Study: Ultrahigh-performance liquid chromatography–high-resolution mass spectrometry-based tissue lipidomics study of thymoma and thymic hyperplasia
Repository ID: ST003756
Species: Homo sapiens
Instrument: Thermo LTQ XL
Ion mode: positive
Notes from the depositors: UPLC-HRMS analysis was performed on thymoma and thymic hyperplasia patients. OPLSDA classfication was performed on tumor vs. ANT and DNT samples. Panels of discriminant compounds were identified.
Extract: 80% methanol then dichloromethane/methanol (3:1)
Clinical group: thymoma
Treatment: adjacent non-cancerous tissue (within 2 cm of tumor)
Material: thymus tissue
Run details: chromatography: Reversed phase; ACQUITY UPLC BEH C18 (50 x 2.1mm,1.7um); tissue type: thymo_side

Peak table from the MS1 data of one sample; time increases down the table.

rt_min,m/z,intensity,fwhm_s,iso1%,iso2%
14.93,1136.799,1.9e4,7,59,26
14.93,860.731,1.1e4,19,-,-
14.93,1153.827,6.4e3,4,91,-
14.93,907.696,5.7e3,13,-,-
14.93,962.781,5.3e3,22,-,-
14.93,490.423,5.2e3,15,-,-
14.93,822.678,4.9e3,40,-,-
14.93,687.553,4.2e3,28,-,-
14.93,636.554,4.1e3,51,-,-
14.93,218.211,3.8e3,30,-,-
14.93,849.698,3.6e3,19,-,-
14.95,798.679,1.4e4,7,48,-
14.95,736.539,6.9e3,32,61,-
14.95,580.600,5.8e3,5,-,-
14.95,993.848,4.8e3,12,-,-
14.95,824.694,4.6e3,51,-,-
14.95,790.557,3.6e3,60,-,-
14.97,651.674,5.1e4,6,33,-
14.97,904.757,3.5e4,17,-,-
14.97,928.757,2.5e4,13,65,-
14.97,902.741,2.0e4,18,55,-
14.97,152.070,4.5e3,42,-,-
14.97,712.605,4.5e3,66,-,-
14.97,965.817,3.8e3,12,-,-
14.97,198.718,3.5e3,6,-,-
14.98,930.774,6.9e4,12,53,-
14.98,909.712,7.7e3,13,56,-
14.98,933.713,4.8e3,10,-,-
14.98,565.565,3.9e3,43,-,-
14.98,944.787,3.4e3,8,-,-
15.00,958.804,5.6e4,10,55,-
15.00,956.788,2.9e4,13,65,-
15.00,196.824,1.1e4,12,-,-
15.00,935.728,8.5e3,12,48,-
15.00,844.676,6.9e3,9,47,-
15.00,744.668,6.5e3,10,-,-
15.00,961.779,4.1e3,20,-,-
15.00,1018.860,3.8e3,15,-,-
15.00,129.101,3.4e3,36,-,-
15.00,250.971,3.4e3,8,-,-
15.00,966.004,3.4e3,16,-,-
15.02,716.637,1.0e4,9,51,-
15.02,870.691,4.2e3,11,-,-
15.02,990.830,3.8e3,14,-,-
15.03,940.794,5.6e4,15,62,-
15.03,841.713,5.3e4,8,42,11
15.03,803.697,9.7e3,8,43,-
15.03,992.845,6.3e3,14,-,-
15.03,800.303,6.2e3,14,59,47
15.03,560.575,4.3e3,5,-,-
15.03,1020.765,4.2e3,17,97,-
15.03,610.621,3.6e3,27,-,-
15.05,912.763,5.6e4,15,-,-
15.05,694.688,1.2e4,11,-,-
15.05,652.658,1.2e4,6,41,-
15.05,815.644,9.1e3,7,-,-
15.05,1047.784,5.6e3,14,83,-
15.05,917.718,5.5e3,17,-,-
15.05,964.816,4.7e3,18,-,-
15.05,820.661,3.7e3,24,-,-
15.07,974.746,2.4e4,6,69,18
15.07,808.699,6.6e3,51,-,-
15.07,692.652,4.6e3,8,-,-
15.07,944.752,4.2e3,11,-,-
15.07,631.618,4.2e3,13,-,-
15.07,198.704,4.1e3,10,-,-
15.07,853.653,4.0e3,6,-,-
15.07,916.781,3.9e3,16,-,-
15.07,389.396,3.5e3,7,-,-
15.08,837.679,6.0e4,7,47,8
15.08,644.592,9.2e3,6,50,-
15.08,604.599,8.6e3,8,41,-
15.08,203.927,6.4e3,7,-,-
15.08,953.647,5.9e3,7,-,-
15.08,204.178,3.6e3,5,-,-
15.08,891.702,3.5e3,20,-,-
15.08,858.715,3.4e3,37,-,-
15.10,667.669,4.8e4,6,37,-
15.10,885.660,2.5e4,8,43,16
15.10,736.643,1.6e4,11,48,-
15.10,710.627,1.2e4,9,-,-
15.10,599.578,9.7e3,51,-,-
15.10,198.710,8.1e3,8,-,-
15.10,754.653,6.6e3,26,53,-
15.10,670.608,5.7e3,10,-,-
15.10,608.631,5.6e3,5,-,-
15.10,618.244,3.9e3,16,-,-
15.10,918.718,3.8e3,9,-,-
15.10,188.127,3.7e3,68,-,-
15.10,953.819,3.3e3,12,-,-
15.12,693.684,2.4e4,11,-,-
15.12,708.611,2.1e4,9,37,-
15.12,682.595,1.7e4,16,47,-
15.12,734.626,1.4e4,8,40,-
15.12,1046.780,7.2e3,15,-,-
15.12,643.632,7.2e3,55,-,-
15.12,794.831,4.8e3,65,-,-
15.12,1075.814,4.1e3,6,-,-
15.12,796.664,3.8e3,64,-,-
15.13,913.765,3.1e4,16,-,-
15.13,762.658,9.7e3,7,47,-
15.13,482.952,7.1e3,5,65,-
15.13,198.712,6.9e3,45,-,-
15.13,978.830,4.5e3,42,-,-
15.15,624.234,5.1e3,52,-,-
15.17,982.803,5.7e3,47,-,-
15.18,802.628,1.1e4,8,48,-
15.18,769.672,7.1e3,11,-,-
15.18,746.626,5.7e3,51,-,-
15.18,684.647,4.7e3,12,-,-
15.18,782.649,4.5e3,16,-,-
15.18,896.751,3.5e3,6,-,-
15.18,890.742,3.4e3,14,-,-
15.20,938.777,2.7e4,13,56,-
15.20,910.746,2.1e4,13,61,-
15.20,950.799,2.0e4,12,56,-
15.20,922.767,1.7e4,16,50,-
15.20,976.814,1.1e4,17,68,-
15.20,796.700,8.4e3,18,-,-
15.20,701.568,8.1e3,36,-,-
15.20,884.730,7.6e3,21,81,-
15.20,908.773,5.0e3,10,-,-
15.20,628.585,4.7e3,6,-,-
15.20,161.071,4.4e3,7,-,-
15.22,934.286,7.3e3,7,83,70
15.22,874.745,4.2e3,9,-,-
15.22,834.677,3.9e3,9,-,-
15.22,854.740,3.5e3,7,-,-
15.23,812.695,4.0e4,7,36,-
15.23,596.595,3.8e4,59,32,-
15.23,822.714,1.6e4,13,66,-
15.23,760.642,1.3e4,41,-,-
15.23,768.668,1.1e4,22,-,-
15.23,146.081,5.2e3,63,-,-
15.23,261.065,4.9e3,24,-,-
15.23,786.656,4.7e3,19,-,-
15.23,809.703,3.7e3,52,-,-
15.25,560.574,3.1e4,6,42,-
15.25,637.658,1.2e4,6,39,-
15.25,878.741,9.9e3,17,-,-
15.25,577.601,6.9e3,5,-,-
15.25,240.268,5.1e3,5,-,-
15.25,139.122,5.0e3,13,-,-
15.25,240.180,3.5e3,21,-,-
15.25,670.594,3.4e3,15,-,-
15.27,624.627,3.0e4,37,-,-
15.27,620.631,2.3e4,7,39,-
15.27,665.689,6.5e3,6,-,-
15.27,122.080,3.5e3,26,-,-
15.28,964.794,1.3e4,23,-,-
15.28,251.143,7.1e3,108,-,-
15.28,880.757,7.1e3,40,-,-
15.28,586.590,6.3e3,6,-,-
15.28,124.039,5.8e3,10,-,-
15.28,937.770,4.8e3,22,-,-
15.28,902.776,4.5e3,14,-,-
15.28,702.572,4.2e3,30,-,-
15.28,924.785,3.9e3,17,-,-
15.28,652.659,3.7e3,8,-,-
15.28,429.352,3.7e3,6,-,-
15.30,904.758,6.6e4,12,57,-
15.30,817.714,6.2e4,6,39,9
15.30,761.645,6.6e3,20,-,-
15.30,831.702,4.5e3,6,-,-
15.30,1070.324,3.8e3,9,98,-
15.30,852.726,3.8e3,56,-,-
15.32,906.773,4.6e4,16,57,26
15.32,958.804,4.3e4,14,-,-
15.32,716.587,8.2e3,20,-,-
15.32,668.652,8.1e3,22,44,-
15.32,848.731,6.7e3,23,48,-
15.32,722.626,5.4e3,15,-,-
15.32,696.611,4.8e3,33,65,-
15.32,918.737,3.8e3,10,-,-
15.32,674.541,3.5e3,22,-,-
15.32,986.836,3.5e3,43,-,-
15.32,925.687,3.3e3,8,-,-
15.33,856.712,1.0e4,8,49,-
15.33,676.657,5.2e3,28,-,-
15.33,654.564,3.6e3,14,-,-
15.35,829.713,4.7e4,12,51,13
15.35,862.747,1.9e4,39,64,-
15.35,909.711,9.7e3,11,58,-
15.35,911.729,7.7e3,9,-,-
15.37,934.804,5.5e4,11,50,14
15.37,930.773,5.3e4,13,58,-
15.37,960.819,3.9e4,13,61,18
15.37,959.807,2.3e4,14,-,-
15.37,715.584,1.6e4,29,-,-
15.37,681.684,9.1e3,7,-,-
15.37,853.724,5.6e3,15,63,-
15.37,172.096,5.3e3,33,-,-
15.37,880.711,4.3e3,5,87,-
15.37,152.070,3.7e3,62,-,-
15.37,994.859,3.7e3,14,-,-
15.38,879.743,9.2e3,24,56,-
15.38,732.829,6.9e3,10,48,-
15.38,238.094,6.7e3,97,-,-
15.38,101.867,6.6e3,7,-,-
15.38,935.727,5.3e3,21,69,-
15.38,937.745,5.2e3,22,72,-
15.38,586.538,5.0e3,46,-,-
15.38,813.681,4.9e3,11,-,-
15.38,120.044,4.1e3,19,-,-
15.40,918.798,1.9e4,12,-,-
15.40,663.529,6.7e3,9,-,-
15.40,273.493,6.7e3,23,-,-
15.40,104.758,6.1e3,8,-,-
15.40,877.866,5.7e3,8,-,-
15.40,992.825,4.1e3,35,-,-
15.40,983.808,3.7e3,41,-,-
15.42,647.556,4.1e4,8,36,9
15.42,893.717,1.4e4,13,68,26
15.42,101.644,1.3e4,8,-,-
15.42,884.851,8.3e3,5,52,-
15.42,695.537,6.3e3,7,-,-
15.42,664.658,5.4e3,12,46,-
15.42,929.907,3.7e3,4,-,-
15.42,892.780,3.3e3,9,-,-
15.43,607.564,7.3e3,7,-,-
15.43,668.616,6.1e3,20,-,-
15.43,837.733,5.4e3,43,-,-
15.43,945.814,4.4e3,11,-,-
15.43,114.054,3.8e3,8,-,-
15.43,999.742,3.7e3,5,-,-
15.43,694.632,3.6e3,11,-,-
15.45,684.612,5.4e4,11,36,-
15.45,713.645,1.6e4,12,25,-
15.45,919.733,1.4e4,12,61,-
15.45,965.796,6.2e3,30,-,-
15.45,175.163,6.1e3,28,-,-
15.45,729.600,5.4e3,24,62,-
15.45,669.620,4.6e3,17,-,-
15.45,919.796,3.5e3,12,-,-
15.47,941.797,3.2e4,16,-,-
15.47,913.766,2.9e4,15,-,-
15.47,887.750,2.6e4,14,-,-
15.47,114.065,1.2e4,74,-,-
15.47,984.820,5.0e3,18,-,-
15.47,227.164,3.6e3,41,-,-
15.47,993.829,3.6e3,29,-,-
15.47,593.596,3.3e3,13,-,-
15.48,198.707,6.6e3,16,-,-
15.48,861.735,6.4e3,17,-,-
15.48,774.657,4.6e3,29,-,-
15.48,618.228,3.7e3,4,-,-
15.50,679.705,1.4e4,6,39,-
15.50,608.631,6.0e3,7,-,-
15.50,810.715,4.2e3,41,-,-
15.52,940.794,6.3e4,13,-,-
15.52,886.747,4.6e4,14,-,-
15.52,710.627,3.0e4,13,42,-
15.52,874.321,1.6e4,8,65,40
15.52,1177.808,6.6e3,13,96,-
15.52,686.616,4.8e3,12,-,-
15.52,892.703,4.6e3,9,-,-
15.52,891.702,4.5e3,14,-,-
15.52,352.247,3.8e3,8,-,-
15.53,764.674,5.2e4,7,48,10
15.53,738.659,2.7e4,11,44,-
15.53,833.840,2.0e4,7,67,17
15.53,872.708,4.9e3,8,68,-
15.53,846.692,3.7e3,5,-,-
15.55,859.856,4.9e3,5,-,-
15.55,741.599,4.0e3,9,-,-
15.55,174.112,3.6e3,47,-,-
15.55,733.617,3.6e3,11,-,-
15.57,782.684,5.8e3,27,-,-
15.57,722.578,3.9e3,16,-,-
15.57,877.766,3.6e3,46,-,-
15.57,130.122,3.5e3,15,-,-
15.58,980.274,2.2e4,7,84,68
15.58,902.778,5.6e3,28,-,-
15.58,608.595,4.1e3,6,-,-
15.58,393.290,3.6e3,48,-,-
15.58,661.641,3.5e3,13,-,-
15.60,843.728,5.0e4,9,58,13
15.60,632.630,7.7e3,9,49,-
15.60,909.792,6.1e3,15,-,-
15.60,772.681,4.0e3,13,-,-
15.60,648.459,3.4e3,20,-,-
15.62,816.705,3.2e4,7,45,12
15.62,695.700,3.0e4,6,40,-
15.62,790.690,2.3e4,14,44,9
15.62,966.809,1.5e4,15,74,-
15.62,796.699,1.1e4,15,53,-
15.62,721.575,9.3e3,9,-,-
15.62,560.574,9.2e3,6,53,-
15.62,672.624,9.0e3,6,45,-
15.62,732.614,6.7e3,17,-,-
15.62,114.054,4.8e3,66,-,-
15.62,869.721,4.7e3,21,60,-
15.63,934.804,4.4e4,13,-,-
15.63,788.674,4.1e4,9,51,-
15.63,762.658,3.5e4,13,50,-
15.63,429.324,4.0e3,7,-,-
15.63,618.225,3.7e3,7,-,-
15.63,793.628,3.4e3,4,-,-
15.65,196.829,1.1e4,27,-,-
15.65,134.986,4.7e3,119,-,-
15.65,176.106,4.1e3,131,-,-
15.65,912.729,3.8e3,9,-,-
15.67,830.659,4.6e3,7,-,-
15.67,146.117,3.6e3,68,-,-
15.68,961.822,1.7e4,14,77,-
15.68,724.642,1.3e4,19,46,-
15.68,824.731,7.5e3,14,49,-
15.68,969.827,6.0e3,36,-,-
15.68,937.742,5.7e3,18,-,-
15.68,876.762,5.5e3,45,-,-
15.68,198.716,4.6e3,25,-,-
15.68,712.678,4.0e3,11,-,-
15.68,188.127,3.8e3,30,-,-
15.68,572.486,3.6e3,40,-,-
15.70,814.690,6.9e4,6,60,-
15.70,842.720,4.0e4,7,-,-
15.70,896.736,1.1e4,12,-,-
15.70,678.674,4.7e3,6,-,-
15.70,300.201,3.5e3,92,-,-
15.72,836.730,8.2e3,52,-,-
15.72,760.859,5.8e3,13,-,-
15.72,864.704,5.1e3,6,-,-
15.72,855.744,4.5e3,12,-,-
15.72,904.791,3.6e3,18,-,-
15.73,116.070,3.6e4,424,-,-
15.73,864.762,2.6e4,15,50,-
15.73,698.627,6.9e3,19,44,-
15.73,937.722,4.9e3,9,-,-
15.73,429.319,4.2e3,8,-,-
15.73,120.065,3.9e3,37,-,-
15.75,588.605,1.3e4,5,41,-
15.75,895.733,1.2e4,15,-,-
15.75,921.748,1.2e4,10,86,-
15.75,970.839,8.7e3,15,-,-
15.75,881.749,6.5e3,7,-,-
15.75,665.689,6.3e3,8,-,-
15.75,947.830,3.5e3,8,-,-
15.77,101.868,1.1e4,8,-,-
15.77,751.661,8.7e3,19,-,-
15.77,937.822,6.0e3,26,-,-
15.77,881.760,5.8e3,14,-,-
15.77,911.707,4.9e3,10,-,-
15.77,851.750,3.9e3,42,-,-
15.77,761.864,3.6e3,13,-,-
15.78,994.842,4.6e3,21,-,-
15.78,186.112,3.6e3,21,-,-
15.80,652.658,9.6e3,9,41,-
15.80,905.897,4.6e3,5,-,-
15.80,878.777,4.4e3,21,-,-
15.82,750.658,1.9e4,16,-,-
15.82,971.842,5.1e3,23,-,-
15.82,205.074,4.6e3,94,-,-
15.82,696.683,4.1e3,19,-,-
15.83,102.129,7.5e3,3,-,-
15.83,850.747,6.0e3,45,-,-
15.83,112.050,4.8e3,8,-,-
15.83,123.091,4.0e3,68,-,-
15.83,130.049,3.7e3,30,-,-
15.85,138.054,1.9e4,60,-,-
15.85,948.338,1.4e4,8,84,67
15.85,867.723,1.0e4,21,-,-
15.85,802.688,8.7e3,16,59,-
15.85,664.658,8.0e3,10,46,-
15.85,280.096,5.3e3,129,-,-
15.85,970.781,3.8e3,7,82,-
15.85,143.081,3.4e3,17,-,-
15.87,892.737,6.9e4,7,59,-
15.87,920.767,3.6e4,8,63,-
15.87,102.258,1.0e4,4,-,-
15.87,838.748,5.3e3,77,79,-
15.87,894.798,5.2e3,18,-,-
15.87,1179.823,4.8e3,14,101,-
15.87,904.793,4.6e3,29,-,-
15.87,897.693,4.0e3,9,-,-
15.87,180.080,3.5e3,24,-,-
15.89,840.704,2.0e4,14,56,-
15.89,776.673,1.4e4,17,51,-
15.89,868.737,9.1e3,13,87,-
15.89,866.778,8.5e3,32,-,-
15.89,942.752,8.5e3,6,51,-
15.89,897.750,8.4e3,10,37,-
15.89,158.117,5.9e3,9,-,-
15.89,694.668,4.7e3,17,-,-
15.89,828.689,4.7e3,25,-,-
15.89,125.070,3.9e3,39,-,-
15.90,116.143,5.9e4,207,6,-
15.90,158.964,1.6e4,46,-,-
15.90,1055.293,1.0e4,5,79,54
15.90,696.648,6.0e3,10,-,-
15.90,854.705,4.3e3,24,-,-
15.90,717.598,3.7e3,7,-,-
15.92,740.674,4.8e4,8,45,-
15.92,1054.293,9.5e3,6,-,-
15.92,743.614,9.0e3,10,58,-
15.92,109.075,6.1e3,13,-,-
15.94,920.824,3.1e4,19,-,-
15.94,861.871,1.4e4,7,64,-
15.94,630.616,9.6e3,14,41,-
15.94,785.603,5.6e3,8,-,-
15.94,921.746,5.6e3,13,-,-
